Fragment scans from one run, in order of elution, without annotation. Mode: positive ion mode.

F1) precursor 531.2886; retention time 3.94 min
89.0594 2.3, 133.0852 3.3, 177.1120 0.8, 217.1036 0.6, 305.1585 1.3, 349.1821 2.1, 361.1819 0.7, 393.2086 2.1, 405.2096 1.0, 437.2351 3.3, 438.2386 0.6, 449.2369 1.3, 481.2641 2.4, 482.2662 0.7, 493.2619 1.7, 506.2694 1.0, 506.7685 0.6, 525.2859 1.9, 526.2872 0.6, 528.2804 8.3, 528.7812 6.3, 529.2827 2.7, 529.7850 0.6, 531.2879 100.0

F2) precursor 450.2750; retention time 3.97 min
73.0290 16.0, 80.0546 24.6, 87.0448 12.7, 89.0595 100.0, 90.0623 5.2, 101.0584 3.2, 102.0679 24.1, 113.0576 1.8, 115.0765 3.4, 120.0777 2.6, 124.0802 24.7, 133.0851 79.1, 134.0919 2.9, 146.0928 4.9, 155.0983 7.9, 175.1015 2.4, 177.1111 24.9, 178.1129 1.9, 203.1310 1.8, 221.1361 3.1, 369.2003 2.1, 396.1904 1.9

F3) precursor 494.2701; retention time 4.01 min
89.0600 3.1, 133.0849 3.8, 134.0893 0.5, 144.0757 1.5, 166.0897 1.0, 177.1117 2.2, 221.1373 0.8, 277.0963 0.6, 491.2601 3.9, 491.7616 3.3, 492.2632 1.4, 494.2699 100.0

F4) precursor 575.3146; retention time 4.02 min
89.0590 1.5, 133.0853 2.2, 177.1108 0.7, 305.1560 0.8, 349.1852 1.1, 393.2097 1.5, 437.2375 1.7, 449.2374 0.7, 481.2596 1.9, 493.2642 0.9, 525.2882 1.8, 526.2918 0.5, 537.2870 1.3, 550.2903 0.5, 569.3166 1.2, 572.3058 7.5, 572.8068 4.2, 573.3091 2.1, 573.8113 0.8, 575.3140 100.0

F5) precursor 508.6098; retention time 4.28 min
89.0598 6.8, 133.0851 8.0, 144.0771 2.9, 177.1110 3.7, 233.0698 3.0, 277.0974 3.2, 393.2103 2.8, 405.2112 2.9, 437.2366 4.4, 449.2372 3.8, 481.2626 6.1, 493.2613 4.2, 506.6032 23.7, 506.9380 18.5, 508.6095 100.0

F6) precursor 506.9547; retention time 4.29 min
89.0599 94.2, 133.0857 100.0, 144.0767 26.6, 177.1117 54.9, 233.0695 45.0, 277.0952 36.1, 349.1817 27.2, 393.2106 26.6, 405.2072 32.5, 437.2359 41.7, 449.2359 52.6, 481.2624 74.4, 482.2606 27.4, 493.2655 46.5

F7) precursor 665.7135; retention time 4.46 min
87.0436 3.0, 89.0593 9.0, 101.0598 1.3, 133.0852 8.8, 166.0904 1.7, 177.1110 3.8, 185.1121 1.0, 188.1035 1.1, 261.1249 1.2, 287.0634 2.3, 349.1823 1.1, 393.2073 1.1, 409.1935 1.5, 425.1611 6.9, 426.1584 1.1, 427.1505 1.0, 431.1776 100.0, 432.1805 17.1, 433.1803 3.1, 437.2323 1.5, 481.2527 1.3, 525.2864 1.8, 569.3195 2.0, 570.3245 1.0, 613.3329 2.1, 622.0420 1.0, 657.3583 1.1, 663.3615 2.9

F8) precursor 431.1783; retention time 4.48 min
124.9370 14.0, 185.1144 4.3, 287.0631 13.0, 288.0667 1.2, 431.1781 100.0

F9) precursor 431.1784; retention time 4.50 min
124.9372 18.5, 142.9472 0.9, 185.1149 4.1, 287.0627 11.7, 288.0678 1.6, 431.1776 100.0

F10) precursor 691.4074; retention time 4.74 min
137.1336 4.6, 149.0203 5.6, 166.1584 3.1, 177.1092 2.5, 178.0497 3.8, 302.1778 4.8, 331.2008 48.8, 332.2088 5.6, 361.2110 3.0, 390.2359 7.4, 691.4040 100.0

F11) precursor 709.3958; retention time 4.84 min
137.1312 13.9, 149.0231 17.1, 284.1638 5.4, 285.1738 6.4, 302.1725 17.0, 449.2123 33.5, 450.2091 5.8, 467.2152 35.6, 468.2223 7.8, 489.1983 100.0, 490.2032 19.4, 491.1983 7.6, 505.1586 7.4, 507.2050 10.3, 508.2108 6.3, 511.1834 6.7, 533.1669 8.7, 709.3974 84.0

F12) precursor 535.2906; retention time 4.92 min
95.0851 18.2, 121.0751 65.4, 137.1317 100.0, 149.0241 37.2, 166.0488 50.4, 215.1214 19.7, 259.1490 22.4, 302.1706 17.7, 347.2067 17.3, 373.2075 18.4, 533.1254 19.4, 533.3328 47.5

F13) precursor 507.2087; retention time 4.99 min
149.0248 11.3, 349.1812 10.3, 486.1848 5.4, 495.1953 7.8, 505.3351 100.0

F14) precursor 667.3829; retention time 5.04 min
89.0596 5.3, 121.0772 5.7, 199.1318 14.6, 215.1327 4.5, 303.1821 5.5, 622.0342 14.6, 623.0422 4.2, 667.3862 100.0

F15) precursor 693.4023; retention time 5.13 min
213.1477 5.5, 288.9215 3.9, 693.4030 100.0

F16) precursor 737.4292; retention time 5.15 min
213.1478 8.3, 351.1966 3.1, 352.2116 3.7, 413.1771 12.6, 431.1863 10.2, 695.3911 6.4, 737.4312 100.0

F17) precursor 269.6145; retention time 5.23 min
79.0539 2.9, 81.0685 6.1, 95.0846 6.4, 103.0177 2.6, 105.0330 11.6, 106.0370 2.6, 107.0854 2.9, 109.0999 4.8, 122.0582 11.1, 123.1158 7.6, 137.1336 3.4, 148.0383 21.4, 149.0431 2.6, 156.0736 3.9, 160.0059 11.2, 165.0791 3.2, 174.0230 4.4, 174.0861 3.0, 176.0027 2.8, 178.0174 8.1, 183.0916 6.1, 183.1745 5.7, 185.9862 4.3, 192.0340 3.4, 196.0288 4.6, 203.9975 9.1, 214.0355 2.7, 222.0069 10.3, 222.0876 3.4, 231.0900 8.8, 240.0177 10.1, 240.0970 4.6, 240.2318 100.0, 241.2351 7.2, 254.2493 8.2, 258.0250 5.7

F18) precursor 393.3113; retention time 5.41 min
80.9469 4.1, 95.0833 7.1, 231.2133 4.1, 249.2217 4.6, 266.2473 100.0, 267.2492 15.6, 357.2881 5.9, 375.3021 53.0, 376.3047 14.3, 379.3178 4.0, 393.3078 37.0

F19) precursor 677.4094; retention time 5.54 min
137.1338 27.0, 148.0379 8.0, 149.0207 5.4, 155.1640 5.3, 200.9474 6.3, 283.1814 4.8, 284.1675 14.5, 285.1705 14.1, 301.1905 5.1, 302.1953 5.0, 303.1962 5.3, 355.2029 10.0, 357.2132 4.5, 448.2253 15.6, 449.2241 12.9, 450.2107 11.3, 455.3419 5.1, 508.3536 6.2, 509.3554 10.8, 510.3689 4.7, 585.3538 9.3, 586.3546 4.7, 602.3609 6.4, 603.3617 43.9, 674.3964 100.0, 675.4015 28.4, 677.4092 60.1

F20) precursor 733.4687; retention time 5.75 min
323.2597 9.5, 324.2574 1.8, 730.4417 5.9, 731.4495 6.5, 733.4702 100.0

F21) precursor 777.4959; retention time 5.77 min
133.0840 2.0, 137.1339 1.6, 323.2591 15.1, 462.2435 2.0, 602.3655 1.6, 767.4046 4.7, 768.4122 2.9, 773.4647 2.3, 774.4703 8.3, 775.4824 14.5, 777.4968 100.0

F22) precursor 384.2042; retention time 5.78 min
65.0390 1.9, 95.0854 8.9, 121.0273 9.2, 133.0278 1.8, 137.1313 20.7, 138.1402 1.7, 148.0392 11.3, 149.0233 100.0, 150.0264 8.0, 154.1600 6.9, 165.0669 3.5, 166.0497 19.0, 167.0552 3.9, 178.0527 2.3, 234.1130 2.8, 255.1369 1.8, 283.1776 2.2, 284.1635 17.5, 285.1715 2.1, 301.1924 2.1, 302.1764 3.0, 303.1773 2.2

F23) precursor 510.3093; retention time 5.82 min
107.0856 6.1, 133.0851 6.2, 137.1301 6.7, 279.2390 6.1, 323.2602 20.2, 324.2615 7.8, 337.2348 6.3, 508.3082 9.5, 510.3081 100.0

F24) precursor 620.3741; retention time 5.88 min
125.9919 2.8, 168.0012 2.0, 204.9744 2.0, 269.9391 3.9, 274.9343 3.0, 287.9432 3.2, 289.9448 5.9, 290.9295 4.0, 291.9377 3.6, 292.9229 2.0, 309.9517 3.2, 311.9481 2.3, 329.9601 4.1, 331.9545 11.4, 333.9495 4.3, 351.9626 7.1, 353.9569 4.1, 371.9672 3.9, 373.9661 3.2, 391.9743 2.9, 393.9708 19.0, 395.9649 2.8, 411.9861 2.2, 413.9768 12.9, 415.9725 12.9, 416.9589 2.0, 455.9886 16.4, 457.9844 7.1, 475.9940 22.3, 477.9901 34.2, 478.9892 4.0, 540.0064 100.0, 541.0089 12.4, 558.0179 32.4, 559.0196 3.8, 620.3715 2.2

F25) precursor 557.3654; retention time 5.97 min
171.0628 4.8, 215.0865 4.4, 259.1154 18.6, 261.1277 3.0, 303.1478 3.1, 347.1681 12.5, 348.1645 2.1, 349.1834 5.2, 554.3291 5.3, 554.8378 2.8, 555.3506 6.0, 557.3669 100.0

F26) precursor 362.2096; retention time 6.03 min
77.0368 5.5, 81.0704 10.8, 95.0872 10.1, 105.0333 93.0, 121.0294 8.8, 122.0582 7.0, 123.1170 4.0, 133.0283 6.5, 137.1315 73.8, 148.0383 43.4, 149.0223 100.0, 150.0235 6.5, 154.1589 21.4, 155.1622 4.2, 165.0667 15.2, 166.0505 24.1, 177.0658 5.6, 203.1106 14.9, 225.1048 5.3, 255.1381 5.4, 256.1767 4.2, 284.1647 48.3, 285.1647 4.4, 300.2118 4.9, 301.1924 8.6, 302.1740 5.6, 314.0688 3.8

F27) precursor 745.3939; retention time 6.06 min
723.4119 1.2, 745.3939 100.0

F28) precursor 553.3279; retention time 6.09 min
80.9480 6.9, 105.0685 4.9, 113.0979 6.3, 295.2220 5.2, 323.2604 13.7, 339.2538 7.4, 550.0663 5.2, 551.3182 10.3, 553.3285 100.0

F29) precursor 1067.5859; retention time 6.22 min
137.1326 5.3, 154.1603 1.6, 178.0508 0.9, 284.1689 1.1, 300.2095 1.8, 301.1878 2.9, 302.1751 6.2, 303.1821 2.0, 319.2005 1.0, 448.2249 4.8, 449.2227 3.4, 450.2147 0.8, 454.3350 1.1, 466.2362 6.2, 467.2419 2.6, 478.2401 1.8, 584.3522 2.3, 601.3828 2.6, 602.3608 19.2, 603.3692 7.0, 604.3690 1.6, 748.4092 7.3, 748.4817 1.0, 749.4132 3.7, 750.4304 0.8, 766.4214 7.8, 767.4181 2.4, 901.5527 1.4, 902.5411 5.6, 903.5515 2.5, 904.5491 1.1, 1049.5782 0.8, 1067.5865 100.0

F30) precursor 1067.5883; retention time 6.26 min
226.9499 3.8, 302.1738 6.5, 448.2210 4.3, 449.2215 9.3, 466.2372 7.8, 602.3632 12.1, 603.3629 9.6, 748.3994 6.2, 766.4106 4.4, 903.5443 3.9, 1067.5846 100.0

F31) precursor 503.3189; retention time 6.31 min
199.1693 9.9, 503.3183 100.0

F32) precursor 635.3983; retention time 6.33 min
190.1511 3.2, 226.9493 2.8, 307.2614 2.2, 463.2507 2.3, 618.8534 2.3, 633.3839 3.7, 635.3972 100.0

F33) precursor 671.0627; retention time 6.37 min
89.0586 7.5, 101.0603 4.1, 133.0841 15.9, 226.9570 5.6, 245.2240 4.6, 307.2600 13.6, 308.2625 4.5, 525.2909 5.2, 538.6141 4.5, 625.3571 4.1, 627.0421 8.3, 627.3633 4.2, 668.3957 4.5, 668.7133 5.4, 669.0589 13.9, 669.3766 8.9, 671.0634 100.0

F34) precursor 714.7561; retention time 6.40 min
89.0606 2.4, 95.0857 2.1, 133.0851 4.7, 158.9626 1.5, 175.1476 1.4, 177.1093 1.5, 263.2403 1.8, 305.1592 1.5, 307.2644 13.0, 308.2667 3.8, 357.1451 2.1, 393.2109 3.5, 427.1996 2.3, 437.2342 2.4, 481.2644 1.7, 525.2889 2.0, 537.2862 2.0, 569.3283 2.6, 619.3439 1.6, 655.4335 1.5, 670.7244 6.2, 671.0543 6.4, 671.3903 6.1, 671.7325 1.9, 672.0629 1.7, 700.0713 2.1, 711.4352 2.0, 712.7466 4.4, 713.0878 4.1, 714.7543 100.0

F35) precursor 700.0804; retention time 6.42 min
67.0544 1.4, 81.0722 1.9, 89.0624 2.4, 111.0782 1.4, 133.0864 7.2, 177.1114 2.7, 302.1777 1.5, 307.2628 16.4, 308.2726 1.4, 357.1476 1.9, 427.1987 1.4, 481.2598 1.7, 525.2814 3.6, 644.0060 3.9, 656.0551 4.6, 656.3880 5.1, 656.7275 2.6, 657.3620 2.1, 684.4109 1.7, 685.1462 2.4, 685.3930 3.9, 685.7515 1.7, 696.4124 2.5, 698.0704 3.6, 698.3749 1.4, 698.4154 3.6, 700.0777 100.0

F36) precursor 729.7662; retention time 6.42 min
89.0591 5.9, 128.9526 2.0, 133.0853 9.1, 144.0748 1.9, 177.1141 1.5, 307.2626 15.5, 308.2650 3.7, 393.2048 1.4, 481.2730 3.0, 525.2885 2.3, 569.3092 1.6, 596.8472 1.5, 597.3163 1.9, 603.3831 3.0, 625.3395 1.6, 657.3702 1.5, 685.4063 6.8, 685.7403 11.6, 686.0728 2.9, 686.4073 2.3, 695.9254 1.6, 696.3955 2.0, 700.4281 1.7, 715.0909 2.3, 727.7453 2.5, 728.0885 2.2, 729.7620 100.0

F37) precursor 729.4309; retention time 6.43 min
89.0594 8.6, 95.0842 3.8, 133.0842 6.2, 134.0899 1.9, 177.1116 4.6, 239.1496 2.4, 245.2299 3.0, 307.2631 11.0, 308.2668 4.3, 351.1886 2.1, 393.2072 2.3, 525.2878 3.1, 657.3765 1.9, 685.4034 10.8, 685.7374 9.0, 686.0685 4.9, 696.1546 3.2, 712.7525 1.8, 726.4112 3.0, 727.4185 3.5, 727.7531 5.4, 727.9255 2.4, 729.4301 100.0

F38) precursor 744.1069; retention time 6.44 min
80.9482 2.6, 89.0601 4.2, 133.0850 6.3, 137.1300 2.9, 160.0381 2.5, 163.1465 2.5, 177.1133 2.4, 195.1233 2.4, 200.9495 3.9, 284.1636 6.7, 305.1613 2.7, 307.2631 12.7, 349.1841 3.3, 393.2141 2.8, 448.2158 4.8, 525.2806 2.2, 700.0786 12.4, 700.4128 10.9, 700.5331 2.5, 700.7473 5.3, 701.0927 3.3, 701.3984 2.3, 729.4269 5.1, 729.7545 2.6, 740.4294 5.3, 742.1090 6.6, 742.3843 2.2, 742.4268 4.9, 744.1059 100.0

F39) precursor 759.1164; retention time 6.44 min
89.0588 4.3, 140.0684 4.0, 216.9262 2.3, 307.2626 11.1, 308.2721 2.5, 481.2554 2.7, 613.3398 3.1, 656.3468 2.1, 700.0752 4.1, 701.3986 7.4, 702.4077 5.6, 714.7524 11.6, 715.0916 4.6, 715.4245 7.6, 715.7538 2.5, 744.1122 2.2, 749.4291 2.4, 757.1030 2.2, 757.4570 4.7, 759.1144 100.0

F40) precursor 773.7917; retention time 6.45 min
87.0424 3.4, 89.0605 4.7, 95.0842 2.5, 133.0815 2.6, 134.0902 2.4, 216.9232 2.5, 307.2587 8.8, 308.2646 6.8, 437.2325 3.5, 525.2832 2.2, 569.3140 3.1, 702.3996 3.6, 729.4224 8.7, 729.7610 9.8, 730.4297 4.2, 730.7655 3.5, 737.4480 2.4, 771.3695 39.7, 771.7792 6.8, 772.1193 2.7, 773.7895 100.0

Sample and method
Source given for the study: Marine Sediment
Acquired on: impact
Study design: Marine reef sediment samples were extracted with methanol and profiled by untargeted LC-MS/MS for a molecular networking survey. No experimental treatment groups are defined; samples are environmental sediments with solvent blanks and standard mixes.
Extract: 50% methanol
Material: marine reef sediment
Method: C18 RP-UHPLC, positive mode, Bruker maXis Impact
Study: SEED Sediment Samples Dec 2018
